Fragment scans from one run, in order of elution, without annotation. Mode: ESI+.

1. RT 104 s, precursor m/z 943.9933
95.0069 11
195.1057 5
319.9281 7
339.9327 9
341.2417 10
404.4005 7
459.8136 12
484.9827 7
502.3645 8
560.3384 7
577.2935 8
598.5681 13
622.7200 5
794.2576 6
805.6000 7
902.9988 5
943.9846 100

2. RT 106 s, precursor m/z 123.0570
78.0358 15
80.0513 33
96.0444 6
123.0567 100

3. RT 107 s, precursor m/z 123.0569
78.0363 20
80.0516 70
96.0455 16
105.0464 8
123.0574 100

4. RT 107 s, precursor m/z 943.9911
80.9512 8
169.0846 7
191.0629 6
375.9734 8
391.8949 15
444.9914 8
489.6792 7
494.7352 15
498.0131 12
503.3750 11
522.8090 10
523.9615 6
560.2381 7
570.2001 8
667.0907 9
707.3364 5
762.8936 6
815.9371 6
922.0121 7
928.4886 5
941.4258 8
943.9936 100

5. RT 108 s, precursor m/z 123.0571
78.0371 4
80.0521 59
95.0539 6
96.0450 18
105.0437 4
123.0572 100

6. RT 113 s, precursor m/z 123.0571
78.0345 13
80.0517 85
96.0457 21
123.0572 100

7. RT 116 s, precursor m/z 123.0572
78.9852 3
80.0511 54
96.0473 24
105.0443 4
123.0570 100

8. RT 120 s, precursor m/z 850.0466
90.9992 6
92.0291 7
173.9927 7
175.9932 21
182.9726 6
243.9428 6
245.9354 8
247.9337 6
248.9137 6
254.9703 13
256.9629 6
266.9303 7
297.9352 6
299.9261 10
359.9425 6
451.9577 12
543.9692 10
564.9842 6
675.9794 21
693.9901 6
808.0010 100
809.0070 10

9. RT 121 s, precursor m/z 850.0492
101.9945 6
180.9755 7
183.9529 7
212.9221 8
234.9640 6
243.9453 9
245.9369 16
248.9244 10
253.9913 6
254.9681 10
266.9293 6
299.9263 5
315.9397 6
431.9417 8
449.9543 5
510.9829 5
563.9666 14
583.9720 5
655.9840 11
675.9874 11
808.0054 100
809.0027 11

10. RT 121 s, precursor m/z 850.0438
92.0313 9
95.0124 11
153.0048 6
153.9864 5
175.9922 10
236.9616 8
245.9368 22
246.9259 9
247.9362 9
250.9153 6
266.9232 11
337.9512 4
338.9391 5
359.9424 10
451.9623 5
469.9646 6
563.9741 6
675.9766 20
693.9835 5
808.0001 100
808.9969 18
810.0109 4

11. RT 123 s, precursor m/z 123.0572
78.0341 10
80.0521 59
95.0639 4
96.0463 44
123.0569 100

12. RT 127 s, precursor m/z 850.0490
111.9964 6
175.9920 9
183.9525 5
212.9318 5
245.9411 28
246.9170 9
288.0085 5
291.9583 6
317.9333 4
319.9305 6
322.9294 6
358.9346 5
429.9546 6
431.9527 9
523.9596 5
543.9633 5
563.9748 5
675.9888 20
693.9872 5
808.0054 100
809.0130 29
810.0202 10

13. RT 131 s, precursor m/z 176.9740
90.9464 6
91.0569 100
95.0105 12
97.0070 10
98.0619 16
99.0048 12
112.1142 10
116.9756 6
119.0505 44
120.0257 7
126.9664 8
127.0378 7
130.0698 12
131.9708 4
133.9669 8
135.0013 6
141.0029 16
151.0709 17
152.8852 4
153.9604 13

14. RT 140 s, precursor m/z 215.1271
77.0087 8
81.0731 7
84.0815 7
97.0330 9
98.0962 10
103.0226 8
107.0508 14
117.0067 11
117.0770 9
119.0611 12
122.0680 7
123.0634 8
138.9682 11
139.1099 8
146.1033 15
156.9614 8
165.0908 8
168.1100 12
179.1067 7
188.1147 11
204.1192 9
215.1283 100

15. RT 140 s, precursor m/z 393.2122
79.0576 11
81.0710 10
84.0826 11
86.0969 9
91.0555 10
95.0543 7
97.0664 9
111.0819 6
117.0770 7
121.0839 7
136.0672 10
140.1478 6
146.0644 8
171.1185 7
180.1078 8
195.0844 10
202.0960 8
224.0375 7
237.1219 7
274.0962 8
391.2013 6
393.2111 100

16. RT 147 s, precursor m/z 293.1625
77.0072 8
93.0325 7
94.0434 7
105.0731 5
110.0363 18
112.0490 4
119.0352 14
119.0666 4
123.0412 7
125.0596 7
128.0598 6
133.0684 6
133.0879 4
137.0473 100
138.0477 9
153.0389 7
154.0294 10
157.0144 5
174.0676 7
178.1272 5
245.1108 7
293.1606 10

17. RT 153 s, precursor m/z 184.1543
75.9463 19
79.0230 23
81.0739 25
95.0539 16
95.0881 21
99.0027 15
116.9957 19
119.0868 21
123.0838 37
124.0825 9
124.9986 12
126.9634 13
127.0576 25
128.0647 41
128.9846 9
141.0719 31
141.0938 9
153.0717 15
156.1412 100
157.1431 29
164.0714 14
165.9801 15

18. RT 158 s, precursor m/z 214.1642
75.0279 14
77.0077 30
79.0225 100
87.0825 8
91.0539 14
93.0388 15
95.0859 17
97.0322 8
103.0532 7
109.1074 7
115.0061 7
115.0563 14
117.0755 22
123.0817 7
124.0822 15
128.0600 7
147.0861 8
149.0633 7
156.1273 8
161.1316 10
163.1149 8
191.1441 7

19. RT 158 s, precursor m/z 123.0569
80.0526 32
81.0713 10
96.0493 13
97.8986 4
123.0576 100

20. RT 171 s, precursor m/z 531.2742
79.0569 5
83.0506 4
91.0560 15
93.0710 4
104.0633 2
105.0468 2
105.0710 6
107.0872 6
111.0466 2
114.0688 3
117.0730 4
118.0869 2
119.0632 3
119.0874 100
120.0915 12
123.0560 2
133.0668 9
134.0701 2
263.1274 3
385.2743 2
387.2815 8

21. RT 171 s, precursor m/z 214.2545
79.0222 58
95.0196 17
95.0855 12
96.0161 10
119.0394 6
119.0883 10
124.0832 15
129.0724 12
133.1052 16
149.1047 10
155.1258 12
156.0818 14
174.0864 8
187.0850 5
214.2569 100

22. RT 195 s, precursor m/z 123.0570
80.0523 42
94.0810 13
123.0570 100

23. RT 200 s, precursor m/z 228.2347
81.0722 10
88.0734 6
97.0979 13
114.0959 13
116.0583 11
116.1055 14
129.0711 24
158.1023 19
186.9926 13
214.1271 9
228.2367 100

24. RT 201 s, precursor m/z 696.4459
86.0984 31
87.1010 2
98.9865 2
104.1084 3
125.0017 25
184.0754 100
185.0790 7

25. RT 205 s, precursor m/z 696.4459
81.0354 9
86.0982 30
104.1086 3
125.0014 25
184.0752 100
185.0788 5
503.3753 5

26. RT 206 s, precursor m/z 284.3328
79.0575 8
81.0727 14
83.0916 11
86.1055 5
95.0897 8
98.0639 6
105.0722 6
109.1063 9
117.0708 3
133.0667 7
167.0592 8
173.0401 4
175.0386 8
190.9676 7
213.0936 10
223.1149 8
249.2283 6
251.2011 6
284.3330 100

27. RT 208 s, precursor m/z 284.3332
74.9550 7
83.0532 6
85.0664 7
94.0756 7
95.0483 7
95.0838 8
100.1131 7
109.0703 5
121.0997 6
131.0508 9
135.0797 8
139.0072 7
139.1113 4
147.1173 6
154.9395 5
190.9653 7
227.8897 4
242.2500 5
242.2902 8
282.2731 4
284.3355 100

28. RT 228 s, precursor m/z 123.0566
80.0515 100
81.0708 7
96.0479 39
123.0571 96

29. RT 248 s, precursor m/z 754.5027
86.0981 21
125.0017 19
184.0751 100
185.0791 4

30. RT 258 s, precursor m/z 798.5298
86.0983 22
91.0561 2
104.1077 2
125.0017 17
184.0749 100
185.0776 6

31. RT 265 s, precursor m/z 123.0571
78.0292 9
80.0544 22
83.0639 10
96.0469 20
106.0296 10
123.0557 100

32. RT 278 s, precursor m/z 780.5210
79.0559 3
81.0713 3
86.0983 25
91.0562 4
93.0714 3
95.0875 3
104.1096 2
105.0713 2
117.0705 2
119.0869 2
125.0014 17
131.0866 2
184.0751 100
185.0790 5

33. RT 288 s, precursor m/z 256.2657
83.0867 16
84.0816 9
88.0822 8
99.1025 4
105.0529 11
121.1077 7
214.0865 5
256.2673 100

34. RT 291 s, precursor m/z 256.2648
84.0817 10
112.1161 8
123.1205 10
135.0814 13
149.1323 10
188.1080 8
246.9252 12
256.2669 100

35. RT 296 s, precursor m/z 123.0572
80.0524 100
83.0617 42
95.0483 18
123.0559 59

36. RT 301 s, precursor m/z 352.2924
81.0587 5
82.0676 19
86.0978 39
87.1032 4
93.0707 2
95.0521 3
98.9857 13
104.1092 3
108.0810 3
116.9955 4
125.0014 40
143.0123 4
184.0754 100
256.2653 3
264.2699 52
265.2690 8

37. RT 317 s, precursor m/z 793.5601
79.0560 4
81.0717 6
86.0982 19
91.0562 4
93.0719 3
95.0872 4
104.1086 2
105.0705 3
125.0016 19
184.0749 100
185.0780 7
648.5082 5
649.5153 5
651.5357 2

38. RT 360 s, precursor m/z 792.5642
79.0562 2
81.0723 3
86.0985 21
87.1016 2
91.0568 3
104.1089 2
105.0716 2
125.0018 20
184.0757 100
185.0787 6
649.5201 2
651.5367 6
652.5419 3

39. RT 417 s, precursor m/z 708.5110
86.0996 13
125.0011 9
147.1189 19
184.0743 67
251.0485 30
327.0798 92
328.0831 7
383.1403 71
384.1405 18
385.1410 5
439.2017 100
440.2077 29
495.2646 92
496.2654 37
551.3297 49
552.3417 11
607.3917 36
608.3970 26
609.3964 8
663.4520 38
664.4566 13
708.5126 14

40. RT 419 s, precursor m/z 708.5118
86.0982 18
91.0570 11
147.1185 22
184.0757 30
185.0762 6
251.0482 42
307.1155 9
327.0779 91
328.0800 23
383.1404 100
384.1459 23
439.2042 91
440.2056 18
495.2652 89
496.2722 26
551.3281 50
552.3367 15
607.3944 35
608.3976 15
663.4551 27
664.4512 7
708.5117 7

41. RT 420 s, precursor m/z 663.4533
91.0549 11
105.0697 6
117.0746 5
147.1180 22
184.0754 6
251.0473 19
252.0563 12
307.1093 9
327.0785 93
328.0874 27
383.1431 100
384.1433 19
439.2057 85
440.2106 14
495.2712 79
496.2643 21
551.3313 39
552.3278 9
553.3328 6
607.3992 17
608.3981 12
663.4514 9

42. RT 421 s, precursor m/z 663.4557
91.0574 8
147.1210 22
184.0720 8
251.0474 43
282.3088 6
290.2792 6
307.1093 11
327.0790 98
328.0864 31
363.1757 11
383.1409 68
384.1419 15
385.0940 6
385.1523 6
439.2047 92
440.2097 38
495.2663 100
496.2721 34
551.3323 35
552.3398 23
607.4008 15
663.4486 12

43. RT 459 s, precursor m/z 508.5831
85.1019 4
88.0781 3
95.0888 9
102.0941 6
124.1186 3
144.1376 5
183.1423 2
184.0767 3
193.1001 5
204.1346 3
240.2670 2
254.2914 4
256.2673 27
257.2325 3
257.2668 5
258.3148 5
260.2451 4
270.2873 4
284.3049 14
412.3792 5
506.5528 6
508.5818 100

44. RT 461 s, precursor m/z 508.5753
82.0733 3
83.0898 3
85.1041 6
86.1055 3
88.0785 6
102.0793 3
114.0934 6
116.1088 3
240.2774 4
254.9698 3
256.2666 12
257.2778 4
266.2914 3
270.3157 4
271.9087 3
274.2846 4
282.9406 5
284.2940 15
285.2972 5
325.3194 3
506.5366 5
508.5782 100

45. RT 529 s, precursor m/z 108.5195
84.0034 11
97.0134 35
102.9590 11
106.0174 100
107.0121 19

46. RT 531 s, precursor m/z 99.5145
74.9397 8
76.9957 3
79.0042 4
84.9489 3
88.0085 20
89.0056 8
92.9496 6
96.8948 6
97.0119 100
98.0085 10

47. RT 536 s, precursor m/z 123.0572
78.0381 9
80.0525 56
81.0569 16
96.0489 8
98.9453 10
100.0086 8
105.0429 5
106.0336 7
108.0130 28
110.0740 6
116.9765 10
121.0653 7
123.0571 100

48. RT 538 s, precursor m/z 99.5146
79.0005 24
88.0059 43
97.0116 100
97.0937 22
97.9961 26

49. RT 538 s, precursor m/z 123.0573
74.9391 11
78.0173 15
78.0356 10
80.0504 25
90.9489 10
95.0505 7
107.0576 10
116.9516 6
116.9697 14
123.0583 100

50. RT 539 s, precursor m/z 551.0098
84.0466 32
92.9475 38
95.0119 65
102.0573 23
105.0506 33
110.0722 43
110.9594 21
115.9650 96
117.9622 100
120.0841 24
133.9761 66
163.1130 24
175.9924 31
184.0773 26
188.9423 21
232.9256 23
247.9341 61
286.9792 21
299.9253 27
301.9348 20
341.9404 25
342.9281 24

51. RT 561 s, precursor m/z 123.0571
78.0381 6
80.0516 93
81.0530 5
90.9502 11
91.9496 2
96.0444 33
99.9424 6
100.9461 5
106.0294 6
117.9575 3
123.0570 100

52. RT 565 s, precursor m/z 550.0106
76.0094 17
90.9486 38
92.9472 20
95.0110 32
115.9617 84
117.9628 44
133.9729 96
135.9725 28
153.0554 17
167.0242 16
203.9568 20
227.9237 16
246.9177 22
247.9348 100
248.9257 25
256.8833 17
256.9667 24
264.9301 26
356.8728 24
488.8147 18
514.7280 18
526.9931 54

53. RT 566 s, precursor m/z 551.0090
74.9343 17
84.9601 15
90.9502 20
95.0119 65
115.9611 63
117.9592 35
133.9715 100
135.9763 19
151.9829 46
183.9541 14
212.9124 15
243.9442 18
246.9239 15
247.9347 47
254.9786 15
256.9726 24
268.9279 19
299.9296 28
320.9180 15
321.9281 25
339.9410 17
451.9439 14

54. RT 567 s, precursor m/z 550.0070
74.9389 38
90.9495 42
92.9527 32
115.9634 93
117.9631 31
119.9585 17
133.9730 81
151.9831 22
175.9918 26
184.9609 27
185.9514 21
245.9392 39
246.9281 19
247.9331 100
250.9115 22
268.9300 21
319.9395 25
321.9272 25
324.9301 19
342.9237 21
526.9951 44
536.9973 21

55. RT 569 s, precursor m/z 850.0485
155.9826 5
175.9918 5
230.9259 6
237.9519 8
245.9354 12
254.9744 7
256.9688 6
266.9250 7
299.9274 10
319.9374 7
339.9445 6
359.9447 5
451.9567 5
543.9639 7
655.9752 7
675.9828 22
676.0659 5
676.9630 8
808.0004 100
809.0067 8
810.0197 5
850.0541 7

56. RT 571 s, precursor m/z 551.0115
76.9349 27
94.9442 16
113.9645 16
115.9641 65
117.9605 18
133.9727 100
135.9733 26
151.9843 26
153.9916 19
173.9924 16
175.9884 19
182.9666 17
185.9492 18
245.9329 21
247.9287 37
319.9315 19
321.9291 18
330.9710 16
348.9863 19
433.9464 18
526.9510 16
526.9924 31

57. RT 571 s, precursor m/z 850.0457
84.0737 5
175.9882 12
182.9739 11
234.9745 7
236.9550 12
245.9381 32
246.9138 10
247.9349 8
248.9208 20
299.9272 11
319.9373 6
359.9517 7
367.9462 5
451.9490 5
523.9583 7
543.9731 13
583.9650 10
675.9901 7
806.6476 5
808.0015 100
809.0073 20
850.0479 22

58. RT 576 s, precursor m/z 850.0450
132.9970 5
154.9992 7
175.9886 7
234.9648 5
236.9656 4
245.9419 27
246.9250 6
248.9198 9
265.9413 5
266.9264 6
320.9215 6
379.3406 6
391.9435 5
471.9785 6
563.9703 9
655.9884 9
657.9794 6
675.9838 16
808.0001 100
809.0034 23
810.0169 6
850.0416 10

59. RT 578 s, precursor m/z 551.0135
74.9356 34
90.9490 33
95.0124 36
108.9605 36
115.9642 68
117.9600 28
120.9453 17
133.9756 100
135.9720 21
149.9997 20
152.0596 17
247.9295 42
254.9709 19
271.9339 20
319.9365 34
320.9257 18
334.9371 17
433.9394 24
453.9480 17
480.9822 22
526.9969 18
531.0201 17

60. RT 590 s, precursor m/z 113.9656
89.9513 11
90.9486 100
91.9488 7
97.0679 13
100.9439 10
108.9621 29
113.9637 11

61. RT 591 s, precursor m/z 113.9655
90.9494 100
99.0089 10
100.9451 6
108.9608 61
113.9640 21

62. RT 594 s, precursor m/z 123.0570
78.0363 5
80.0513 69
80.9285 3
96.0494 24
105.0449 3
117.9589 3
123.0570 100

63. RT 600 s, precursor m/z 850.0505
175.9927 8
185.9520 9
210.9261 5
212.9174 5
245.9382 15
246.9257 10
248.9142 5
256.9705 8
266.9265 7
319.9339 9
337.9424 4
451.9430 6
469.9778 5
543.9538 5
563.9379 4
563.9754 6
583.9802 5
675.9899 18
693.9948 8
695.9979 5
807.9971 100
808.9991 24

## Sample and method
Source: Mus musculus
Instrument: maXis
Material: heart tissue
Health: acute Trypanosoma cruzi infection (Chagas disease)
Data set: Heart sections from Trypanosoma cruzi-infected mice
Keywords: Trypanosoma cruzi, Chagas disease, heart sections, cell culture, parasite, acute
